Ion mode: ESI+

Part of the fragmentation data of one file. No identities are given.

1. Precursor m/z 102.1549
m/z	intensità (%)
57.0708	4
84.9604	100
97.9696	13

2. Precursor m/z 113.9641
m/z	intensità (%)
97.9695	100

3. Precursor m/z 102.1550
m/z	intensità (%)
57.0706	4
84.9604	100
89.0602	11
97.9696	11

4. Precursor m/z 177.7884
m/z	intensità (%)
66.0198	6
68.9829	15
70.0659	7
84.0814	29
84.9603	100
89.0605	3
110.0718	3
155.9019	16

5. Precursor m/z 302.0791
m/z	intensità (%)
72.0815	9
84.0450	13
84.0816	31
86.0972	5
89.0606	13
118.0874	3
133.0870	5
136.0630	7
144.9943	19
248.0292	100
249.0318	10
254.0459	24
264.0016	19
283.2649	2

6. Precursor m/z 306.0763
m/z	intensità (%)
70.0658	75
72.0816	11
84.0450	21
84.0813	30
86.0973	6
88.0765	73
118.0874	4
136.0631	7
144.9939	15
233.0658	34
248.0291	100
249.0318	6
254.0460	26
264.0016	18

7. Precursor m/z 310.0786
m/z	intensità (%)
72.0815	9
84.0450	13
84.0816	31
86.0972	5
89.0606	13
118.0874	3
133.0870	5
248.0292	100
249.0318	7
254.0459	24
264.0016	19
283.2649	2

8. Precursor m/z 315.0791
m/z	intensità (%)
84.0450	19
84.9604	100
86.0973	6
89.0605	16
118.0874	4
133.0872	5
254.0460	24
283.2638	2

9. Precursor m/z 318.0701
m/z	intensità (%)
57.0542	6
72.0815	9
84.0450	13
84.9604	65
86.0972	5
89.0606	13
118.0874	3
133.0870	5
248.0292	100
254.0459	24
264.0016	19
283.2649	2

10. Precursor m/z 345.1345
m/z	intensità (%)
57.0542	6
70.0657	91
72.0815	9
84.0816	31
86.0972	5
89.0606	13
100.0765	100
118.0874	3
128.1079	18
133.0870	5
136.0630	7
144.9943	19
233.0658	73
248.0292	100
249.0318	10
254.0459	24
264.0016	19
283.2649	2

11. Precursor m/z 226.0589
m/z	intensità (%)
57.0705	51
72.0818	53
84.0449	100
89.0604	97
118.0876	19
133.0869	40

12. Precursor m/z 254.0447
m/z	intensità (%)
57.0705	51
72.0818	53
84.0449	100
89.0604	97
98.9759	9
133.0869	40
